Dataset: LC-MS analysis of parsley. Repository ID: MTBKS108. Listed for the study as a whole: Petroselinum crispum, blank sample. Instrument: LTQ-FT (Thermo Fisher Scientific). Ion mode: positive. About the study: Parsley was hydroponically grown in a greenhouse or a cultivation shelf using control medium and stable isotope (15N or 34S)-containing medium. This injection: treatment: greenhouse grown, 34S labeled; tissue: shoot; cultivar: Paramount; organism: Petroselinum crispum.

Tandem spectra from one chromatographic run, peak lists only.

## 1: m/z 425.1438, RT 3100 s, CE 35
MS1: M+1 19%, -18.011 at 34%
peak 204.1244 16
peak 209.8641 16
peak 211.1878 13
peak 231.1763 29
peak 261.2110 13
peak 280.2639 21
peak 289.9166 15
peak 337.2972 16
peak 365.1843 27
peak 383.1665 17
peak 395.9230 13
peak 407.3545 100
peak 408.6591 14
peak 415.1493 21

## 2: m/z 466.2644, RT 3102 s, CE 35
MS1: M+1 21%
peak 137.0825 5
peak 145.0564 6
peak 240.9769 8
peak 257.8840 9
peak 258.8441 40
peak 269.1965 5
peak 277.0204 11
peak 294.8910 75
peak 317.0331 6
peak 330.0635 7
peak 380.2866 7
peak 422.1059 100
peak 431.0167 6
peak 448.1477 12

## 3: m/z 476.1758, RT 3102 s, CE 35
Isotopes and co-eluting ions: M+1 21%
peak 154.9907 7
peak 170.0462 20
peak 179.0441 8
peak 211.0550 100
peak 319.1044 28
peak 405.0240 9
peak 422.9803 9
peak 441.0765 13
peak 458.6655 17
peak 459.3880 7

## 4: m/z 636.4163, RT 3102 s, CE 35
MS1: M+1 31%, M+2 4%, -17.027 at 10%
peak 190.8358 7
peak 265.0161 6
peak 271.1590 5
peak 279.0388 10
peak 309.1557 8
peak 366.9789 7
peak 410.9078 9
peak 429.3224 6
peak 455.0767 6
peak 473.4034 5
peak 517.1735 11
peak 600.3615 9
peak 618.3208 100
peak 619.1902 47

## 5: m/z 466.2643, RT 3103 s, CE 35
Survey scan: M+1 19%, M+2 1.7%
peak 137.0400 10
peak 176.9301 5
peak 258.1520 23
peak 258.9190 55
peak 268.9689 13
peak 294.2275 13
peak 294.9462 100
peak 312.9293 6
peak 317.2050 16
peak 329.8695 19
peak 421.4114 13
peak 422.2685 58
peak 448.3775 12
peak 449.4399 5

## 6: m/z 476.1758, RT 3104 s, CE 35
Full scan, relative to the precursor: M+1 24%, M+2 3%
peak 154.9401 5
peak 169.9807 20
peak 179.0760 9
peak 211.0467 100
peak 319.1649 23
peak 405.1201 8
peak 441.0891 14
peak 458.5236 10
peak 459.2660 13

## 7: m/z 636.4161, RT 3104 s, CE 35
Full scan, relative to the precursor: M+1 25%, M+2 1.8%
peak 190.8712 11
peak 234.7312 14
peak 301.1608 8
peak 309.1327 14
peak 322.9603 13
peak 367.0188 15
peak 454.9494 9
peak 473.2458 11
peak 513.0854 8
peak 517.3424 11
peak 592.3517 10
peak 600.2088 15
peak 618.1959 100
peak 619.1360 71

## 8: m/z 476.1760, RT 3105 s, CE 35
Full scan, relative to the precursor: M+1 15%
peak 170.0506 19
peak 179.0247 8
peak 193.1017 4
peak 210.9669 100
peak 300.9985 4
peak 319.0952 19
peak 405.1852 8
peak 423.1200 7
peak 440.9779 23
peak 458.2078 7
peak 459.1454 17

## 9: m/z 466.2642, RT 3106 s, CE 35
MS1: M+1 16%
peak 201.1881 22
peak 203.2538 12
peak 258.2009 19
peak 259.0507 34
peak 259.8220 47
peak 270.2770 12
peak 294.9423 100
peak 295.9949 77
peak 381.2185 19
peak 420.7374 31
peak 421.4057 13
peak 423.2591 56
peak 449.3095 62
peak 451.7524 16

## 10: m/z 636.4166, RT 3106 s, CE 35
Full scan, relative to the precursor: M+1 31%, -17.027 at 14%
peak 191.1459 5
peak 220.9896 7
peak 264.9748 6
peak 271.0949 5
peak 322.9863 11
peak 366.8454 8
peak 411.0368 16
peak 454.9567 9
peak 473.1347 11
peak 513.2152 7
peak 517.1358 7
peak 600.3000 8
peak 618.3028 100
peak 619.2770 47

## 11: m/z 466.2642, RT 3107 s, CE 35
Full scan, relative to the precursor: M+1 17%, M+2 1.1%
peak 201.0715 35
peak 203.0665 15
peak 240.9817 16
peak 260.0981 18
peak 294.9647 98
peak 296.0165 93
peak 318.1534 23
peak 333.2985 22
peak 363.0976 13
peak 388.1652 17
peak 423.3564 41
peak 440.3683 18
peak 449.1439 100
peak 451.7220 17

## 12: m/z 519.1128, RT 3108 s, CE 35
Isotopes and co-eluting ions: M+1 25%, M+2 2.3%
peak 271.0098 100
peak 432.9943 12

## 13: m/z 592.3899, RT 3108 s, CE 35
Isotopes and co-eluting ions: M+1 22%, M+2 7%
peak 190.8423 11
peak 220.9073 10
peak 235.0406 20
peak 239.1906 15
peak 253.1574 13
peak 278.8823 27
peak 292.8450 10
peak 297.1702 78
peak 323.0825 43
peak 336.9669 72
peak 341.2480 69
peak 354.1693 14
peak 381.0128 100
peak 574.6105 11

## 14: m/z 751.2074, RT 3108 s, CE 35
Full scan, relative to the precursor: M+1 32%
peak 271.1102 58
peak 433.1448 7
peak 475.1000 4
peak 503.2316 5
peak 519.0989 100
peak 733.1681 6

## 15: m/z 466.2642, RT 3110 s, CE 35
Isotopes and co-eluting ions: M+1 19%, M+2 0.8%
peak 145.1217 11
peak 201.1460 21
peak 240.9017 13
peak 241.9709 18
peak 259.8825 49
peak 295.0203 69
peak 296.0368 100
peak 331.1287 18
peak 333.2547 19
peak 420.6519 35
peak 422.7031 16
peak 423.4200 22
peak 449.2479 63
peak 450.3094 14

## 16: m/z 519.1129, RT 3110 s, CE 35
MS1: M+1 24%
peak 271.0208 100
peak 433.0932 13

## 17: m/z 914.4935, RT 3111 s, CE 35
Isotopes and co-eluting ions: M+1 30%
peak 299.0973 38
peak 367.1988 28
peak 398.2657 25
peak 419.3517 35
peak 434.2882 29
peak 471.1221 56
peak 497.3987 32
peak 642.5983 39
peak 752.0455 41
peak 781.1230 50
peak 787.9501 31
peak 818.5266 28
peak 878.5682 40
peak 896.2768 100

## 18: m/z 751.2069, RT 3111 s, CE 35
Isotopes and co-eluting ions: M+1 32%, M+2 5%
peak 271.0571 61
peak 433.0784 7
peak 503.1208 5
peak 519.1205 100

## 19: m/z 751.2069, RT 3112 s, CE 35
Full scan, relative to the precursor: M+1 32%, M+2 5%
peak 271.0927 75
peak 272.0841 32
peak 433.1764 7
peak 434.0900 6
peak 503.2266 5
peak 519.1296 100
peak 520.0949 86
peak 734.1867 4

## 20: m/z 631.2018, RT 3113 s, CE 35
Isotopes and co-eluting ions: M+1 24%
peak 271.1306 5
peak 291.1677 29
peak 323.1740 100
peak 365.1454 31
peak 389.2513 12
peak 431.1708 6
peak 535.2126 12
peak 553.0833 24
peak 571.1384 65
peak 586.6122 5
peak 587.3046 11
peak 594.9747 9
peak 612.6321 6
peak 613.2726 21

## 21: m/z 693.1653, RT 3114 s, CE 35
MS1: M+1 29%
peak 271.0314 100
peak 519.0899 38
peak 607.1448 16
peak 675.3086 10

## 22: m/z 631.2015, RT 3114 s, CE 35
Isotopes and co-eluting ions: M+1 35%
peak 291.1513 29
peak 301.1773 5
peak 323.0732 100
peak 333.2104 8
peak 365.1683 29
peak 389.1153 11
peak 527.2703 4
peak 535.3011 14
peak 553.1796 24
peak 571.2733 59
peak 587.3207 13
peak 595.2411 13
peak 599.3477 9
peak 613.1685 29

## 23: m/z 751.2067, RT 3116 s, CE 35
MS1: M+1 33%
peak 271.0502 77
peak 272.1184 34
peak 433.0179 7
peak 434.1641 6
peak 503.1442 6
peak 504.2885 5
peak 519.0743 100
peak 520.1124 91
peak 666.1182 4

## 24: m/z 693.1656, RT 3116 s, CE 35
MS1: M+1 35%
peak 271.0302 100
peak 475.0990 4
peak 519.0688 36
peak 607.1245 15
peak 675.1437 6

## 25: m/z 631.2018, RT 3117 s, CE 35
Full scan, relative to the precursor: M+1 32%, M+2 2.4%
peak 271.1107 8
peak 291.1518 20
peak 323.1572 100
peak 365.2021 28
peak 389.0291 7
peak 413.3516 5
peak 535.1378 14
peak 553.0228 33
peak 569.0412 5
peak 571.2191 76
peak 587.3500 12
peak 595.2278 9
peak 599.2537 9
peak 613.1683 50

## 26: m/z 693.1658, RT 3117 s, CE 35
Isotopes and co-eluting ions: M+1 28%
peak 271.0469 100
peak 519.0586 35
peak 607.0667 14
peak 675.1879 4

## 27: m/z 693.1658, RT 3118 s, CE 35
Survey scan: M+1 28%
peak 271.0668 100
peak 272.0163 6
peak 519.1297 35
peak 607.0605 15
peak 675.1403 5

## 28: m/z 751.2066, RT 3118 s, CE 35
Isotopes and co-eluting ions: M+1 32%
peak 271.0471 62
peak 272.0106 41
peak 273.1875 24
peak 434.0815 4
peak 505.1714 5
peak 519.1058 37
peak 520.0792 63
peak 521.1385 100
peak 667.1092 5
peak 735.1214 5

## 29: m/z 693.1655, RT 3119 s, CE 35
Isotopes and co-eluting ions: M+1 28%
peak 271.0970 100
peak 272.1079 7
peak 519.1462 36
peak 520.0948 4
peak 607.0396 14

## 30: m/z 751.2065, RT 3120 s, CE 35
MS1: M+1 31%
peak 271.0911 55
peak 272.0360 40
peak 273.0511 24
peak 433.0406 5
peak 435.1308 7
peak 519.2018 38
peak 520.1205 56
peak 521.1238 100

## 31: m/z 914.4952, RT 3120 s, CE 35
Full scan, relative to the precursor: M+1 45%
peak 418.2600 19
peak 612.8264 18
peak 627.2259 21
peak 664.9315 20
peak 666.2017 70
peak 737.9933 20
peak 787.9839 24
peak 811.6234 25
peak 822.0742 61
peak 855.5099 20
peak 870.4285 21
peak 878.1528 25
peak 884.8705 30
peak 896.2078 100

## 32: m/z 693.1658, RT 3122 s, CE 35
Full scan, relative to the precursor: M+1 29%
peak 271.1016 100
peak 272.0829 8
peak 519.1440 35
peak 520.1682 6
peak 607.0696 15

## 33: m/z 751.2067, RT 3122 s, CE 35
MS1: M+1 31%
peak 271.0790 64
peak 272.1109 46
peak 273.0689 22
peak 433.0371 4
peak 434.0920 6
peak 435.1401 5
peak 504.3517 5
peak 519.0450 45
peak 520.1503 76
peak 521.1876 100
peak 667.1118 5

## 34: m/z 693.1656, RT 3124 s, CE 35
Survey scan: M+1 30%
peak 271.0722 100
peak 272.0785 68
peak 273.1616 64
peak 315.0403 34
peak 477.2144 5
peak 519.0600 13
peak 520.1292 18
peak 521.1352 50
peak 563.1560 10
peak 608.6375 10
peak 609.2586 22
peak 650.9901 7
peak 677.1671 14

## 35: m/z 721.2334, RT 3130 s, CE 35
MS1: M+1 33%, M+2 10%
peak 271.0538 100
peak 433.0589 46
peak 559.1710 9

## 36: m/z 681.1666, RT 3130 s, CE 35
peak 286.0357 9
peak 301.0952 100
peak 549.0362 52
peak 595.2173 6
peak 663.1916 5

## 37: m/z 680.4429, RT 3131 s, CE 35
peak 234.9760 18
peak 271.1340 13
peak 309.0680 19
peak 323.0236 15
peak 406.7419 14
peak 410.8809 28
peak 424.8970 15
peak 517.4541 19
peak 518.2820 10
peak 557.3342 10
peak 644.4329 12
peak 648.3033 37
peak 662.3568 57
peak 663.2616 100

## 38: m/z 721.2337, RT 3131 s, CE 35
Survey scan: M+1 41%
peak 271.0905 100
peak 433.0735 43
peak 559.2422 8

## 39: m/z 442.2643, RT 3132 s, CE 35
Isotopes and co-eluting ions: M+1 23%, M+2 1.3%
peak 162.9756 17
peak 225.2558 6
peak 259.9350 6
peak 263.2808 7
peak 292.9878 10
peak 294.0178 18
peak 295.0242 41
peak 296.0106 29
peak 385.4352 6
peak 398.3543 10
peak 399.3905 18
peak 425.0936 100
peak 425.9079 7
peak 428.4779 12

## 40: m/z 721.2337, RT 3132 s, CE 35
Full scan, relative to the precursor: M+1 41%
peak 271.0395 100
peak 272.0695 20
peak 433.0629 46
peak 434.0314 12
peak 559.1657 9
peak 560.2248 5

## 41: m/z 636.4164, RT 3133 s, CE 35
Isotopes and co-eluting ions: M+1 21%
peak 190.9728 12
peak 234.9775 27
peak 279.0065 36
peak 297.2189 16
peak 322.9508 32
peak 341.1185 64
peak 366.8307 34
peak 380.9490 100
peak 385.1086 74
peak 398.3862 15
peak 424.4869 23
peak 425.1694 83
peak 429.3419 16
peak 618.3121 69

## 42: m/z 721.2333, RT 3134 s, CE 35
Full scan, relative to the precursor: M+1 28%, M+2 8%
peak 271.0103 100
peak 433.0461 43
peak 559.1484 9

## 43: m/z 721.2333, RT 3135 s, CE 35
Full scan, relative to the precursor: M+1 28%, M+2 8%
peak 271.0430 100
peak 272.0864 18
peak 433.0145 50
peak 434.1101 14
peak 559.2354 12
peak 560.2274 5

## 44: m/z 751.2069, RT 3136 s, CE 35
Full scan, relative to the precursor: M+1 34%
peak 271.0979 69
peak 433.0837 6
peak 503.2580 7
peak 519.1024 100

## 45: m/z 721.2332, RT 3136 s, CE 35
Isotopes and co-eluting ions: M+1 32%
peak 271.0798 100
peak 272.0843 37
peak 433.1432 42
peak 434.0782 22
peak 559.1325 9
peak 560.1495 11

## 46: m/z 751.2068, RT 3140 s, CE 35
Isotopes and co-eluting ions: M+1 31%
peak 271.0698 59
peak 272.0567 47
peak 434.0644 4
peak 503.3435 5
peak 504.1481 10
peak 519.0899 51
peak 520.0893 100

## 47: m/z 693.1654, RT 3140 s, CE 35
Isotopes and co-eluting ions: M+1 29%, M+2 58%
peak 271.0484 100
peak 519.0278 32
peak 607.1788 9

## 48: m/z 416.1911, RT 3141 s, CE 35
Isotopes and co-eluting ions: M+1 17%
peak 177.0868 11
peak 256.1747 12
peak 282.8410 21
peak 352.4111 15
peak 357.3460 11
peak 359.2384 21
peak 374.2675 22
peak 385.4048 10
peak 388.8688 24
peak 391.8795 19
peak 397.3218 16
peak 398.1226 100
peak 398.9980 20
peak 416.1919 17

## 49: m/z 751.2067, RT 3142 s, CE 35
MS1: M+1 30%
peak 271.1495 65
peak 272.1521 43
peak 503.3142 5
peak 504.2852 14
peak 519.0544 40
peak 520.0674 100

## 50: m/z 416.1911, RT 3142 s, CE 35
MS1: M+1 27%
peak 132.9204 23
peak 225.1910 12
peak 240.1581 13
peak 252.9182 11
peak 263.0843 8
peak 339.3630 9
peak 352.9737 8
peak 366.1660 16
peak 372.2708 11
peak 374.1986 16
peak 380.9464 14
peak 398.1739 100
peak 399.2019 20
peak 406.8829 15

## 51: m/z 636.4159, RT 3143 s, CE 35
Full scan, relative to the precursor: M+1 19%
peak 221.0630 18
peak 234.9291 19
peak 264.9362 21
peak 279.1320 37
peak 283.1594 25
peak 292.8535 19
peak 297.1342 38
peak 309.1508 19
peak 323.1204 81
peak 336.9670 81
peak 341.1954 79
peak 367.0286 84
peak 381.0342 100
peak 618.1149 48

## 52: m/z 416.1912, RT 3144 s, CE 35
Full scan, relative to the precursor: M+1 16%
peak 133.1589 100
peak 149.8661 11
peak 220.9972 16
peak 284.0192 24
peak 328.3846 16
peak 354.7688 16
peak 365.8238 13
peak 372.1644 25
peak 380.2697 12
peak 387.0938 15
peak 397.3510 55
peak 398.2679 52
peak 399.4139 24
peak 407.3208 26

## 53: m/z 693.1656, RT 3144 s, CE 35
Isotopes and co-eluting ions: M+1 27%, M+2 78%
peak 271.0355 100
peak 445.2068 5
peak 519.0958 32
peak 607.0026 6

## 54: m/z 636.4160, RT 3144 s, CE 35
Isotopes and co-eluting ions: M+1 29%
peak 220.9403 19
peak 265.1445 14
peak 278.9134 17
peak 283.1760 13
peak 297.1870 34
peak 309.1531 18
peak 323.0397 64
peak 327.3043 12
peak 337.2004 31
peak 341.1618 37
peak 354.2784 10
peak 367.0927 100
peak 380.9749 30
peak 618.3597 34

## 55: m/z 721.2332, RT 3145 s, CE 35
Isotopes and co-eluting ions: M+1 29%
peak 258.1763 6
peak 271.0494 68
peak 272.0944 50
peak 273.1882 35
peak 286.1004 13
peak 301.0814 100
peak 433.0266 14
peak 434.0294 22
peak 435.1227 36
peak 549.1474 20
peak 560.0445 8
peak 561.2449 9
peak 637.1051 12
peak 704.8985 5

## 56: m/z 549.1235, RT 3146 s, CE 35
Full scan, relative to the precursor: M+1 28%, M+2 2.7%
peak 301.1268 100
peak 463.0951 6

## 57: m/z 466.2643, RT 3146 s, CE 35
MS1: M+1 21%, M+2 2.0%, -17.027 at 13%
peak 163.1198 17
peak 201.1257 17
peak 287.1465 74
peak 288.2353 78
peak 296.1459 16
peak 333.3027 44
peak 335.2669 26
peak 379.2199 17
peak 409.1889 22
peak 423.3953 61
peak 431.0486 34
peak 435.2388 17
peak 450.3439 24
peak 458.1573 100

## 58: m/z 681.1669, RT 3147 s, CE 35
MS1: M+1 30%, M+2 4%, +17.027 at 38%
peak 286.1266 9
peak 301.1335 100
peak 463.0991 5
peak 549.1353 45
peak 595.0285 8

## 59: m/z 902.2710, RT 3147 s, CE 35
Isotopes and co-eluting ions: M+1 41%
peak 273.3188 65
peak 470.2534 26
peak 519.3173 70
peak 554.3101 37
peak 687.1688 100
peak 718.3214 80
peak 740.2566 80
peak 767.9305 42
peak 772.9929 52
peak 843.2886 31
peak 848.1382 86
peak 866.2337 65
peak 867.8538 54
peak 884.4608 96

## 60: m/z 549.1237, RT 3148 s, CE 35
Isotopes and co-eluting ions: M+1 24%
peak 301.0620 100
peak 462.9920 6

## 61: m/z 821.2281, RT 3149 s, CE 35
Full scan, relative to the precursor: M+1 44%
peak 287.1355 100
peak 325.0723 13
peak 337.1171 12
peak 341.1675 11
peak 355.1088 64
peak 498.9826 12
peak 516.7070 25
peak 517.3215 35
peak 519.1725 11
peak 535.1367 51
peak 772.9357 21
peak 777.3262 14
peak 802.7629 62
peak 803.4689 32

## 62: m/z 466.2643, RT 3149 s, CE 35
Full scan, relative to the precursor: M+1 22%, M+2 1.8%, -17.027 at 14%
peak 258.8525 25
peak 262.9407 18
peak 287.0760 23
peak 294.3333 19
peak 295.2201 18
peak 296.1187 24
peak 299.3683 25
peak 405.2774 24
peak 407.4192 18
peak 423.1118 89
peak 434.3846 19
peak 439.3341 19
peak 449.3503 100
peak 458.1046 36

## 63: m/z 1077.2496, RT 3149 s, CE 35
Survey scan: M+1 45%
peak 335.2705 38
peak 466.3112 45
peak 559.2075 31
peak 629.1744 36
peak 709.4752 67
peak 761.2396 22
peak 777.4686 55
peak 867.0583 25
peak 878.3605 47
peak 914.2534 22
peak 915.3291 100
peak 942.8633 47
peak 996.8318 26
peak 1033.4044 41

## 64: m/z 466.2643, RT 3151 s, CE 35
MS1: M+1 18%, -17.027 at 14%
peak 149.9450 16
peak 159.0868 12
peak 172.8589 19
peak 233.1972 25
peak 251.0529 25
peak 257.0369 13
peak 258.7357 35
peak 269.0972 16
peak 287.1338 100
peak 295.0066 40
peak 317.3132 27
peak 422.2549 14
peak 443.1508 15
peak 449.3528 17

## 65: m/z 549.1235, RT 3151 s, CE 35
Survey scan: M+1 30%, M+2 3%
peak 301.1257 100
peak 463.0641 6

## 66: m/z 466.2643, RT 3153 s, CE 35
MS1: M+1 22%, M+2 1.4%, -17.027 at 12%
peak 251.2855 26
peak 258.0732 25
peak 269.2969 38
peak 271.1650 23
peak 287.1953 100
peak 293.3399 18
peak 294.8763 17
peak 328.2162 26
peak 379.2993 29
peak 385.1898 21
peak 405.9400 27
peak 422.1724 45
peak 448.2633 96
peak 449.1453 18

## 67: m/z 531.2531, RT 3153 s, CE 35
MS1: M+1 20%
peak 251.0026 6
peak 261.2135 16
peak 278.9421 5
peak 473.2652 72
peak 486.8520 4
peak 513.3481 100

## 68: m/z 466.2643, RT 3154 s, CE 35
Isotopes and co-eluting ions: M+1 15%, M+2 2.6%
peak 155.0594 25
peak 268.9495 32
peak 272.0652 20
peak 286.9420 39
peak 294.9282 81
peak 316.3189 27
peak 317.1276 27
peak 342.1397 23
peak 436.8825 25
peak 438.0958 56
peak 448.2151 100
peak 449.3709 36
peak 450.4566 21
peak 457.5590 27

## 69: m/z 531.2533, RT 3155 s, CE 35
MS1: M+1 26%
peak 251.0418 4
peak 253.1354 6
peak 261.2427 23
peak 384.2145 10
peak 402.1615 6
peak 468.1984 5
peak 473.2575 91
peak 487.2092 10
peak 495.1996 6
peak 513.2617 100
peak 514.2386 5

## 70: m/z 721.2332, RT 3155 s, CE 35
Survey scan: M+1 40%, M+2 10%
peak 271.0109 100
peak 433.0161 44
peak 559.3173 10

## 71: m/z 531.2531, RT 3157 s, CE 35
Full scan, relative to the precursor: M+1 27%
peak 253.0940 6
peak 261.1284 21
peak 283.2875 6
peak 390.1774 5
peak 468.1856 6
peak 473.2547 81
peak 487.1199 4
peak 489.4246 5
peak 513.2790 100

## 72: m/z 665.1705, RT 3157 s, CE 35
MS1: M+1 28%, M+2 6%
peak 271.1113 100
peak 533.1483 61
peak 647.0765 4

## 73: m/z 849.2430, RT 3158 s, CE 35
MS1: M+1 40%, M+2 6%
peak 271.0850 40
peak 433.0808 7
peak 519.0797 100
peak 565.3034 6
peak 583.1602 9
peak 787.1066 24
peak 813.1531 7
peak 831.1800 59

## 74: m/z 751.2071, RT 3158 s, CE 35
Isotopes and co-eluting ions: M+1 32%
peak 233.1089 7
peak 271.0905 96
peak 433.0667 7
peak 503.1208 10
peak 519.0919 100

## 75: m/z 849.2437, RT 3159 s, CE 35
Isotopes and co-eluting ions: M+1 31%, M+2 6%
peak 271.1016 42
peak 433.0491 6
peak 519.2047 100
peak 565.1635 9
peak 583.0494 8
peak 787.1541 22
peak 813.1691 7
peak 831.1265 62

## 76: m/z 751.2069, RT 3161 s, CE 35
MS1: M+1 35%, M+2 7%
peak 233.1616 7
peak 271.0757 96
peak 433.0584 7
peak 503.2385 10
peak 519.0750 100

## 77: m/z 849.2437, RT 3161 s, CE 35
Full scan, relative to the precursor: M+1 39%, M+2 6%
peak 271.0638 44
peak 433.0847 6
peak 519.0980 100
peak 565.2840 9
peak 583.0958 9
peak 787.0540 23
peak 813.1216 7
peak 830.5648 7
peak 831.2612 56

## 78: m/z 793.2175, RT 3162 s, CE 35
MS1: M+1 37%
peak 271.0931 88
peak 433.0651 9
peak 519.0974 100
peak 545.1510 6

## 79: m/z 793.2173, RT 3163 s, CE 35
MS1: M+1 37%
peak 271.0752 85
peak 433.0529 10
peak 519.1277 100
peak 545.1845 6

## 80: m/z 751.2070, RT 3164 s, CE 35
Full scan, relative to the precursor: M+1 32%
peak 233.1116 8
peak 271.0686 98
peak 272.1516 52
peak 301.0408 5
peak 432.9760 7
peak 434.1841 7
peak 475.1931 5
peak 503.1726 11
peak 504.2290 11
peak 519.0330 83
peak 520.0969 100
peak 666.0170 5

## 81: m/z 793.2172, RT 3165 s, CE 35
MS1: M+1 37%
peak 271.0637 85
peak 433.0356 9
peak 519.1046 100
peak 545.2430 6

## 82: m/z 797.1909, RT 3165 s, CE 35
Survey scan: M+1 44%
peak 271.0595 54
peak 433.0413 7
peak 519.1216 100
peak 549.0613 5
peak 651.2240 4

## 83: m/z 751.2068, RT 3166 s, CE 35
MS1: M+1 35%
peak 233.0395 8
peak 271.0492 88
peak 272.0465 53
peak 301.1471 7
peak 433.2105 4
peak 434.0487 5
peak 503.1868 5
peak 504.2474 10
peak 519.0452 69
peak 520.1881 100
peak 666.2119 5

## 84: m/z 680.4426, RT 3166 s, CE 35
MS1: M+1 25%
peak 265.0209 29
peak 278.9261 32
peak 283.1330 28
peak 309.0664 26
peak 322.9354 83
peak 327.2327 28
peak 336.9417 31
peak 341.1376 49
peak 366.9168 96
peak 381.0626 100
peak 385.1021 58
peak 410.8420 25
peak 424.9296 92
peak 662.1511 47

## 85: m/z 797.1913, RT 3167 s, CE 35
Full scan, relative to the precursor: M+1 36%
peak 271.0244 56
peak 433.0917 8
peak 519.1099 100
peak 549.1215 5
peak 651.1733 4

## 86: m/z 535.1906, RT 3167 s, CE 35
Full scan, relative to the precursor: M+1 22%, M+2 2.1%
peak 263.0279 18
peak 271.0940 20
peak 287.0995 100
peak 309.9949 15
peak 373.0377 10
peak 405.1146 29
peak 449.0048 11
peak 473.3087 29
peak 491.2737 25
peak 499.1400 14
peak 503.8800 8
peak 505.3018 19
peak 517.2404 80
peak 518.2374 20

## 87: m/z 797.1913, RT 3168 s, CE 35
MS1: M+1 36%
peak 261.1119 5
peak 271.0618 59
peak 272.1502 33
peak 433.0857 5
peak 434.0789 5
peak 519.0856 74
peak 520.0988 100
peak 550.0689 4
peak 652.1764 6
peak 711.9176 5

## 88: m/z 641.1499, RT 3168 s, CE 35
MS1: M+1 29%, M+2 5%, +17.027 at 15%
peak 303.0973 100
peak 339.1498 65
peak 345.1680 56
peak 381.0935 8
peak 411.1879 22
peak 465.2534 6
peak 479.4033 6
peak 574.4127 5
peak 587.0136 9
peak 597.4279 7
peak 605.2999 5
peak 623.0021 55

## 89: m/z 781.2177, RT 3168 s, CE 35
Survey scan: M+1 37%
peak 258.0482 5
peak 286.1722 8
peak 301.0411 81
peak 463.0037 8
peak 505.1849 4
peak 533.2206 5
peak 549.0661 100

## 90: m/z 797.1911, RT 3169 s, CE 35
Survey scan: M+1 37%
peak 271.0707 57
peak 433.1611 6
peak 519.1196 100
peak 549.1157 5
peak 651.0840 4

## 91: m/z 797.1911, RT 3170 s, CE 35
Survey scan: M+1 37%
peak 271.0777 55
peak 272.1681 33
peak 433.1060 5
peak 434.1964 6
peak 519.0754 68
peak 520.1498 100
peak 550.1159 6
peak 652.2021 4
